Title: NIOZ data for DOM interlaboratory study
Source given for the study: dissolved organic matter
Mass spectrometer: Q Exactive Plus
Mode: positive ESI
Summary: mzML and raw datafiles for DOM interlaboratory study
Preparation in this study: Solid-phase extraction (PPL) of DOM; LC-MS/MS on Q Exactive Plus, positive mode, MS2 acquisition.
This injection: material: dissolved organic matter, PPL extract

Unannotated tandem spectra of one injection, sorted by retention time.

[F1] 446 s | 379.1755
strong (>30%): 379.1730
medium (5-30%): 199.1117 213.0920 213.1274 227.1067 241.1228 245.1173 259.0968 259.1330 269.1168 273.1119 273.1479 287.1275 301.1430 319.1541 329.1386 347.1494 361.1656

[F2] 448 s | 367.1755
strong (>30%): 229.1225 275.1277 367.1730
medium (5-30%): 159.0806 187.1118 201.0912 215.1072 229.0868 233.1165 247.0961 247.1316 257.1174 275.0913 289.1436 307.1183 307.1556 335.1118 335.1504

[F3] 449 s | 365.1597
strong (>30%): 333.1703 365.1575
medium (5-30%): 185.0960 199.1115 203.1066 213.0910 217.1225 227.1067 231.1016 241.1227 245.1172 259.1333 273.1123 287.1277 287.1641 305.1387 333.1334 333.2252

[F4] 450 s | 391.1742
strong (>30%): 391.1731
medium (5-30%): 211.1122 225.1270 239.1072 243.1014 253.1231 257.1175 267.1378 271.1330 285.1119 285.1482 299.1279 313.1434 317.1384 331.1539 341.1379 359.1493 373.1655

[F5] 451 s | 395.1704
strong (>30%): 395.1679
medium (5-30%): 187.1118 201.0908 215.1064 229.0864 229.1220 239.1073 243.1015 257.1174 271.1331 275.1281 285.1121 299.1279 303.1231 317.1384 345.1332 363.1445 377.2487

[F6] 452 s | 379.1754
strong (>30%): 241.1227 301.1430 379.1734
medium (5-30%): 203.1066 213.1278 227.1070 231.1019 245.1168 259.0961 259.1325 269.1167 273.1486 283.1322 287.1275 319.1541 329.1378 347.1494 361.1644

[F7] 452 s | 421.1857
strong (>30%): 421.1841
medium (5-30%): 227.1074 241.1224 255.1013 255.1381 269.1176 283.1335 297.1123 301.1436 311.1273 315.1595 329.1386 343.1541 357.1337 361.1653 371.1488 389.1625 403.1735

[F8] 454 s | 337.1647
strong (>30%): 189.0911 203.1067 217.0863 217.1219 231.1018 231.1377 245.1170 259.1326 277.1076 277.1438 305.1386 337.1633
medium (5-30%): 171.1168 175.0753 199.1120 245.0804 259.0967 287.1276

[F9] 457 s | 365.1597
strong (>30%): 365.1576
medium (5-30%): 157.1014 199.1121 203.1070 213.0913 227.1071 231.1015 241.1223 245.1170 255.1013 259.1327 273.1128 287.1279 287.1641 305.1385 315.1224 333.1338 333.1703

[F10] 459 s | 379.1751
strong (>30%): 379.1731
medium (5-30%): 185.0958 199.1118 213.1274 227.1066 241.1227 245.1172 259.0959 259.1329 269.1173 273.1162 273.1472 287.1276 301.1432 305.1387 319.1541 329.1386 347.1491

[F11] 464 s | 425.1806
strong (>30%): 425.1778
medium (5-30%): 83.0497 213.0917 227.1074 231.1019 245.1167 255.1020 273.1118 287.1280 301.1078 305.1396 315.1228 333.1338 347.1495 351.1440 361.1251 365.1625 393.1518

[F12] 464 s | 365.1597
strong (>30%): 365.1574
medium (5-30%): 185.0962 199.1121 213.0907 217.1230 227.1066 231.1014 231.1381 241.1226 245.1174 255.1018 259.1328 273.1122 287.1273 287.1638 305.1383 315.1219 333.1330

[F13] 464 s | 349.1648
strong (>30%): 289.1432 349.1626
medium (5-30%): 173.0963 187.1116 201.0913 211.1121 215.1070 229.0861 229.1222 243.1019 243.1383 257.1180 271.1327 289.1068 299.1272 303.1586 317.1385 331.1534

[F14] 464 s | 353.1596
strong (>30%): 173.0962 201.0911 215.1069 233.1158 243.1014 261.1125 275.1285 321.1349 353.1581
medium (5-30%): 145.1013 187.1118 191.1066 219.1010 229.0859 229.1220 247.0947 247.1309 293.1400

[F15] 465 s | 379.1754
strong (>30%): 301.1431 347.1492 379.1732
medium (5-30%): 213.0918 227.1071 231.1011 231.1383 241.1222 245.1170 255.1368 259.0957 259.1333 269.1172 273.1152 273.1462 283.1333 287.1280 319.1546

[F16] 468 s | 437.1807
strong (>30%): 437.1791
medium (5-30%): 229.1219 239.1071 243.1025 253.1222 257.1176 267.1017 271.1332 281.1544 285.1124 299.1287 313.1440 317.1391 327.1230 345.1342 359.1494 377.1583 405.1523

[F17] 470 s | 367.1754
strong (>30%): 229.1221 275.1277 367.1729
medium (5-30%): 173.0961 187.0756 187.1121 201.0909 201.1277 215.1070 229.0862 233.1163 247.0948 247.1320 257.1174 289.1434 307.1545 317.1383 335.1493

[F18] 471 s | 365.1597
strong (>30%): 365.1571
medium (5-30%): 157.1012 185.0963 189.0910 199.1119 203.1068 213.0918 227.1068 231.1010 241.1225 245.1168 259.1325 273.1118 273.1478 287.1275 305.1386 333.1330 347.1854

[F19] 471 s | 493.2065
strong (>30%): 493.2042
medium (5-30%): 83.0499 93.0703 95.0495 109.0650 119.0856 135.0805 145.1013 215.1073 267.1377 295.1331 309.1491 323.1268 337.1433 341.1384 383.1480 401.1597 461.1822

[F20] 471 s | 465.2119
strong (>30%): 465.2176
medium (5-30%): 83.0498 107.0857 109.0651 253.1233 281.1171 285.1122 295.1323 309.1489 313.1437 327.1239 327.1573 355.1543 373.1667 387.1836 405.2006 433.1360 433.1987

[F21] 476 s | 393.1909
strong (>30%): 393.1891
medium (5-30%): 199.1119 213.0918 227.1067 241.1225 255.1381 273.1120 273.1476 283.1325 287.1273 301.1068 301.1430 315.1584 333.1323 333.1699 343.1545 361.1261 361.1651

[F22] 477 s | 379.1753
strong (>30%): 287.1273 301.1430 379.1728
medium (5-30%): 171.1166 185.0963 199.1117 213.0912 227.1068 241.1227 245.1167 259.1325 269.1167 273.1134 273.1489 305.1373 319.1539 347.1493 361.1650

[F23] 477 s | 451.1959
strong (>30%): 215.1073 227.1080 239.1067 253.1237 267.1376 271.1325 281.1167 285.1115 299.1280 313.1434 327.1227 331.1545 341.1389 345.1329 359.1489 373.1656 391.1815 419.1744

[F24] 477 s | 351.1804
strong (>30%): 185.0961 203.1068 213.0918 217.1222 231.1015 231.1374 245.1170 245.1541 259.0965 259.1326 273.1123 273.1485 291.1235 319.1543 351.1789
medium (5-30%): 213.1272 301.1434 333.1687

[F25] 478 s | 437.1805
strong (>30%): 437.1774
medium (5-30%): 211.1125 229.1230 239.1076 257.1169 271.1326 285.1122 299.1275 313.1428 317.1389 327.1219 331.1534 345.1335 359.1484 359.1829 377.1597 387.1377 405.1489

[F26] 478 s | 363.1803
strong (>30%): 363.1788
medium (5-30%): 211.1120 215.1069 225.1274 229.1225 243.1019 243.1379 257.1173 257.1534 271.0967 271.1326 285.1485 289.1433 303.1228 303.1590 331.1169 331.1547 345.1697

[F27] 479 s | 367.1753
strong (>30%): 187.1123 201.0911 215.1064 229.1225 247.1317 257.1176 275.1281 289.1438 335.1494 367.1739
medium (5-30%): 173.0961 219.1015 229.0865 233.1165 261.1100 271.1331 307.1562 317.1385

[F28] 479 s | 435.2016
strong (>30%): 435.2054
medium (5-30%): 227.1071 255.1011 255.1374 269.1176 283.0970 283.1329 297.1125 297.1485 315.1276 315.1593 325.1433 339.1595 343.1175 343.1548 357.1694 375.1392 403.1823

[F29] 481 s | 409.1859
strong (>30%): 317.1377 409.1838
medium (5-30%): 211.1125 213.1275 215.1077 229.1219 239.1073 243.1022 243.1381 257.1173 271.1327 285.1121 285.1483 299.1276 303.1235 313.1436 331.1537 377.1607

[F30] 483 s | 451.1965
strong (>30%): 451.2018
medium (5-30%): 109.0651 229.1226 253.1226 281.1171 285.1120 299.1276 299.1642 313.1441 327.1220 327.1595 331.1545 341.1380 359.1489 373.1640 391.1797 419.1736 433.1804

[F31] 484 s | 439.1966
strong (>30%): 95.0496 107.0861 199.1121 227.1074 231.1036 255.1017 269.1167 273.1121 283.1334 287.1284 301.1440 315.1239 329.1392 347.1107 347.1483 361.1650 389.1606 407.1743

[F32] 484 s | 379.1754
strong (>30%): 379.1728
medium (5-30%): 185.0956 199.1118 213.1274 227.1069 231.1380 241.1230 245.1166 259.0961 259.1324 269.1174 273.1124 273.1487 287.1279 301.1435 319.1541 329.1379 347.1493

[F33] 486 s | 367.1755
strong (>30%): 215.1071 229.1222 275.1280 367.1723
medium (5-30%): 109.0650 187.1121 201.0916 233.1158 243.1012 247.0948 247.1319 257.1173 261.1122 289.1439 303.1232 307.1551 317.1387 335.1488

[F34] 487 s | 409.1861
strong (>30%): 409.1835
medium (5-30%): 187.1118 215.1072 225.1282 229.1224 239.1070 243.1391 253.1221 257.1176 271.1330 289.1438 299.1281 313.1429 317.1384 331.1539 349.1665 359.1487 377.1619

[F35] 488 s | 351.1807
strong (>30%): 273.1481 351.1779
medium (5-30%): 133.1015 157.1015 159.1173 185.0962 199.1114 203.1065 213.0916 213.1270 217.1221 231.1015 231.1384 245.1172 273.1119 291.1228 291.1587 301.1432

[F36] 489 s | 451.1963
strong (>30%): 451.2021
medium (5-30%): 109.0650 211.1118 229.1231 253.1235 257.1171 267.1373 281.1170 295.1326 299.1279 309.1119 313.1432 327.1228 341.1378 359.1489 373.1637 401.1561 419.1691

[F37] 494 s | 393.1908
strong (>30%): 393.1890
medium (5-30%): 199.1123 213.0915 213.1271 227.1073 241.0860 241.1220 255.1017 255.1382 273.1475 283.1331 287.1281 301.1436 315.1594 319.1541 333.1325 333.1694 361.1641

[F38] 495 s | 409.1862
strong (>30%): 317.1383 409.1842
medium (5-30%): 201.0914 215.1071 229.1236 243.1024 245.1170 257.1169 261.1118 271.1328 285.1483 289.1428 299.1283 303.1591 319.1547 331.1541 345.1685 377.1584

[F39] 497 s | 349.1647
strong (>30%): 349.1626
medium (5-30%): 171.1168 173.0961 187.1119 201.0914 211.1124 215.1077 229.0865 229.1222 243.1016 243.1380 257.1172 271.1326 271.1685 275.1273 289.1075 289.1433 317.1381

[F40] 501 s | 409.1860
strong (>30%): 409.1835
medium (5-30%): 83.0497 187.1115 229.1221 239.1078 243.1013 243.1378 253.1227 257.1159 271.1328 299.1277 303.1233 317.1383 331.1544 345.1339 349.1627 359.1479 377.1597

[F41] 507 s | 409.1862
strong (>30%): 409.1831
medium (5-30%): 83.0498 173.0965 201.0914 211.1123 215.1063 229.1224 243.1380 257.1175 271.1330 285.1124 289.1435 299.1277 317.1383 331.1539 349.1648 359.1486 377.1589

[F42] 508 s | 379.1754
strong (>30%): 301.1435 379.1725
medium (5-30%): 109.0650 199.1121 213.0913 213.1279 227.1066 231.1373 241.1223 245.1159 259.0952 259.1332 269.1173 273.1484 287.1279 319.1539 329.1384 347.1490

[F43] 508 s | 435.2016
strong (>30%): 83.0499 133.1015 173.0959 227.1079 241.1225 255.1379 265.1222 269.1191 283.1329 297.1125 297.1489 315.1598 325.1438 343.1559 357.1719 375.1837 403.1783 417.1895

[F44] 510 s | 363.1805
strong (>30%): 243.1378 285.1484 303.1591 331.1539 363.1787
medium (5-30%): 157.1011 211.1121 215.1070 225.1273 229.1223 243.1016 257.1168 257.1535 271.1328 303.1229 313.1435 317.1747 345.1693

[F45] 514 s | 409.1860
strong (>30%): 317.1380 409.1834
medium (5-30%): 119.0859 211.1131 215.1070 229.1231 239.1079 243.1384 253.1223 257.1170 271.1326 285.1122 299.1277 303.1591 331.1539 349.1674 359.1469 377.1576

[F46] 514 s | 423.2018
strong (>30%): 109.0651 173.0963 211.1123 253.1225 257.1181 271.1335 285.1490 299.1281 303.1597 313.1436 317.1385 331.1542 345.1706 359.1495 373.1643 391.1380 391.1822 405.1953

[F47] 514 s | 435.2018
strong (>30%): 435.2070
medium (5-30%): 109.0651 223.1132 227.1073 255.1384 269.1532 283.0967 283.1328 297.1480 311.1273 315.1594 325.1429 329.1750 343.1541 357.1694 371.1491 385.1643 403.1791

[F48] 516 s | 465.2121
strong (>30%): 465.2102
medium (5-30%): 81.0705 95.0495 107.0861 119.0856 123.0806 267.1379 281.1165 313.1436 327.1589 341.1382 355.1543 373.1653 387.1817 401.1588 405.1982 415.1740 433.1893

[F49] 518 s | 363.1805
strong (>30%): 363.1784
medium (5-30%): 197.0969 211.1120 215.1075 225.1281 229.1225 243.1020 243.1381 257.1177 257.1541 271.0963 271.1328 285.1483 303.1233 303.1592 313.1437 331.1537 345.1697

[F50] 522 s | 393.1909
strong (>30%): 393.1888
medium (5-30%): 107.0857 199.1122 213.1273 227.1070 241.1229 255.1029 255.1377 259.1328 269.1169 273.1115 273.1484 283.1328 287.1640 301.1429 315.1591 333.1701 361.1644

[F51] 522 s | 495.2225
strong (>30%): 495.2196
medium (5-30%): 83.0497 93.0703 105.0703 107.0855 109.0652 119.0857 121.0649 121.1017 123.0805 135.0803 253.1219 269.1171 283.1328 325.1433 403.1759 445.1848 463.1947

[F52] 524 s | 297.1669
strong (>30%): 283.0596 297.1705
medium (5-30%): 81.0704 93.0704 95.0859 107.0860 135.0803 145.1012 149.0961 159.1170 177.0911 205.0858 205.1220 219.1372 223.1152 237.1273 247.1328 265.1454

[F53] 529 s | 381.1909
strong (>30%): 187.0755 205.0862 229.1225 233.0808 243.1382 257.1167 271.1328 289.1435 303.1596 317.1380 381.1874
medium (5-30%): 119.0858 173.0600 187.1118 215.1067 321.1714 331.1541 349.1680

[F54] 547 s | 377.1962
strong (>30%): 345.1695 377.1945
medium (5-30%): 107.0859 119.0860 183.1170 215.1071 225.1282 229.1225 243.1381 257.1172 257.1533 271.1326 285.1483 299.1641 303.1585 317.1750 327.1591 359.1851

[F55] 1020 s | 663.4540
strong (>30%): 383.1407 439.2034 495.2660 551.3287 607.3914
medium (5-30%): 55.0299 57.0707 327.0777 663.4574
